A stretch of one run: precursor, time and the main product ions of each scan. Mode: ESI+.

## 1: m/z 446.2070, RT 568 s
281.1292 17%
325.1193 100%
326.1225 9%
431.1853 12%

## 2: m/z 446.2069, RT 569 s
281.1292 17%
325.1192 100%
326.1224 8%
431.1854 12%

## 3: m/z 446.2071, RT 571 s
281.1291 20%
325.1192 100%
326.1226 10%
431.1853 12%

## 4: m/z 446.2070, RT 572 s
281.1291 18%
325.1192 100%
326.1224 9%
431.1848 12%

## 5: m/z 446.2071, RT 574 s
281.1291 18%
325.1192 100%
326.1228 9%
431.1852 14%

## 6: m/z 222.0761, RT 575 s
108.0814 6%
134.0605 100%
149.0238 6%
152.0711 61%
194.0376 64%

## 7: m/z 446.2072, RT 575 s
281.1290 20%
325.1191 100%
326.1224 9%
431.1852 13%

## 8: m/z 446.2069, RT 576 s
281.1292 21%
325.1192 100%
326.1224 9%
431.1854 13%

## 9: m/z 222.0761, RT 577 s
108.0814 6%
134.0605 100%
149.0238 5%
152.0711 58%
194.0376 58%

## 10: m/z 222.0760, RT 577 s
108.0816 6%
134.0605 100%
149.0237 5%
152.0711 61%
194.0376 58%

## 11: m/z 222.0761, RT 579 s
108.0814 7%
134.0605 100%
135.0640 4%
149.0240 5%
152.0711 57%
194.0375 53%

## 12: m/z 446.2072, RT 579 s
281.1292 21%
325.1192 100%
326.1224 9%
431.1852 14%

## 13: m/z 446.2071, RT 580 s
281.1290 23%
325.1191 100%
326.1223 9%
431.1852 15%

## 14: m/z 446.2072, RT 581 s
281.1290 23%
325.1192 100%
326.1223 10%
431.1852 16%

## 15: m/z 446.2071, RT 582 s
281.1291 23%
325.1192 100%
326.1221 9%
431.1853 16%

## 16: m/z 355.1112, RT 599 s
327.0810 65%
328.0837 6%
355.1123 100%

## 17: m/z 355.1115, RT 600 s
327.0810 68%
328.0839 8%
355.1124 100%

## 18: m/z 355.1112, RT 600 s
327.0808 67%
328.0839 7%
355.1121 100%

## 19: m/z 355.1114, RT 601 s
327.0807 68%
328.0838 7%
355.1120 100%

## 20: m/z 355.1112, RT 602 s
327.0807 66%
328.0838 7%
355.1120 100%

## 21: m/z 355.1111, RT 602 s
327.0805 68%
328.0842 7%
355.1120 100%

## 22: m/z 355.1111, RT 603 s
327.0807 65%
328.0843 6%
355.1120 100%

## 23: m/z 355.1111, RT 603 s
327.0806 65%
328.0841 6%
355.1120 100%

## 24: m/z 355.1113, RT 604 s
327.0807 64%
328.0839 7%
355.1120 100%

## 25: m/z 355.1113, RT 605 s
327.0807 67%
328.0840 7%
355.1120 100%

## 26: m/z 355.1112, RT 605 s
327.0807 68%
328.0835 7%
355.1120 100%

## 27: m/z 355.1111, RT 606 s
327.0806 65%
328.0839 6%
355.1120 100%

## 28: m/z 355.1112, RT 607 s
327.0807 65%
328.0839 7%
355.1121 100%

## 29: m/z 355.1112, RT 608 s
327.0806 64%
328.0842 7%
355.1120 100%

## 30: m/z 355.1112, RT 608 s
327.0807 63%
328.0835 8%
355.1120 100%

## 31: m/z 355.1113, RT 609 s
327.0807 66%
328.0839 6%
355.1121 100%

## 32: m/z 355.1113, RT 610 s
327.0807 63%
328.0841 6%
355.1120 100%

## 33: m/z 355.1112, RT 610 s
327.0806 64%
328.0840 7%
355.1121 100%

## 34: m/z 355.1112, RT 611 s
327.0807 65%
328.0844 7%
355.1121 100%

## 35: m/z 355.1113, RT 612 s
327.0807 65%
328.0837 6%
355.1121 100%

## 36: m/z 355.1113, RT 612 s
327.0807 66%
328.0839 7%
355.1121 100%

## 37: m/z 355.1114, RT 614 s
327.0808 67%
328.0842 7%
355.1122 100%

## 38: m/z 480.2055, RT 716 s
134.0969 100%
135.1004 4%
281.1655 32%
323.1399 49%
324.1426 5%
359.1168 19%
426.2190 12%

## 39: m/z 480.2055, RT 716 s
134.0969 100%
281.1656 35%
323.1398 49%
324.1432 4%
359.1167 20%
426.2188 13%

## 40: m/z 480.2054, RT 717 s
134.0969 100%
135.1004 4%
281.1656 34%
323.1399 51%
324.1429 5%
359.1168 21%
426.2191 14%

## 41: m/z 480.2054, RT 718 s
134.0970 100%
281.1656 34%
323.1399 48%
359.1170 19%
426.2191 12%

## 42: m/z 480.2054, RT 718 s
134.0969 100%
135.1003 4%
281.1655 36%
323.1399 51%
324.1431 4%
359.1167 20%
426.2184 13%
444.2291 4%

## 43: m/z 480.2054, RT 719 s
134.0969 100%
135.1004 4%
281.1655 33%
323.1398 49%
324.1429 5%
359.1168 18%
426.2188 13%

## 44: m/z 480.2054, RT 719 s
134.0969 100%
281.1657 34%
323.1400 49%
324.1438 4%
359.1169 22%
426.2188 14%
444.2294 4%

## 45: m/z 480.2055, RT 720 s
134.0969 100%
281.1656 35%
323.1398 49%
324.1434 4%
359.1168 19%
426.2191 13%

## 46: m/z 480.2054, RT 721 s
134.0969 100%
281.1656 34%
323.1398 52%
324.1431 4%
359.1167 19%
426.2187 13%

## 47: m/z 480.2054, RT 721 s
134.0969 100%
135.1004 4%
281.1656 36%
323.1398 53%
324.1428 5%
359.1166 22%
426.2184 13%

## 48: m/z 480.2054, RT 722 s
134.0969 100%
281.1655 34%
323.1398 50%
324.1438 4%
359.1166 22%
426.2187 14%

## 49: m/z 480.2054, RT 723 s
134.0969 100%
281.1655 35%
323.1398 49%
324.1430 5%
359.1167 23%
426.2186 13%

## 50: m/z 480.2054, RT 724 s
134.0969 100%
281.1655 34%
323.1398 48%
324.1428 5%
359.1166 20%
426.2187 13%

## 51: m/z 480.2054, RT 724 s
134.0969 100%
135.1003 4%
281.1656 35%
323.1399 47%
324.1427 4%
359.1167 21%
426.2185 14%

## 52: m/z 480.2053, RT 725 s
134.0969 100%
281.1656 36%
323.1399 47%
324.1433 4%
359.1168 20%
426.2188 11%

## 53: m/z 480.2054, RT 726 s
134.0969 100%
281.1655 36%
323.1399 50%
359.1166 20%
426.2187 12%

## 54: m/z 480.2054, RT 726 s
134.0969 100%
281.1656 35%
323.1398 50%
324.1434 4%
359.1165 21%
426.2187 14%

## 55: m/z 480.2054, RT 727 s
134.0969 100%
281.1656 38%
323.1399 49%
359.1168 23%
426.2188 14%

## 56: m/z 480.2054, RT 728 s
134.0969 100%
281.1656 36%
323.1399 50%
359.1167 20%
426.2187 13%

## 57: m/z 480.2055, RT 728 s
134.0969 100%
135.1003 4%
281.1656 34%
323.1399 47%
324.1427 4%
359.1166 19%
426.2191 13%

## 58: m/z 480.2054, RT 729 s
134.0970 100%
281.1656 37%
323.1400 49%
359.1169 22%
426.2187 14%

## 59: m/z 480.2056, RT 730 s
134.0969 100%
281.1656 39%
323.1399 52%
359.1167 23%
426.2184 14%

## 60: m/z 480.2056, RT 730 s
134.0969 100%
281.1656 35%
323.1398 50%
324.1439 4%
359.1168 22%
426.2187 13%

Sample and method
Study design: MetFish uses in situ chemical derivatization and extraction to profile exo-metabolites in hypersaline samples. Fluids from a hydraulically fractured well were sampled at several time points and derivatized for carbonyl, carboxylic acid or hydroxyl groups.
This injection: method: hydroxyl derivatization; run type: blank
Data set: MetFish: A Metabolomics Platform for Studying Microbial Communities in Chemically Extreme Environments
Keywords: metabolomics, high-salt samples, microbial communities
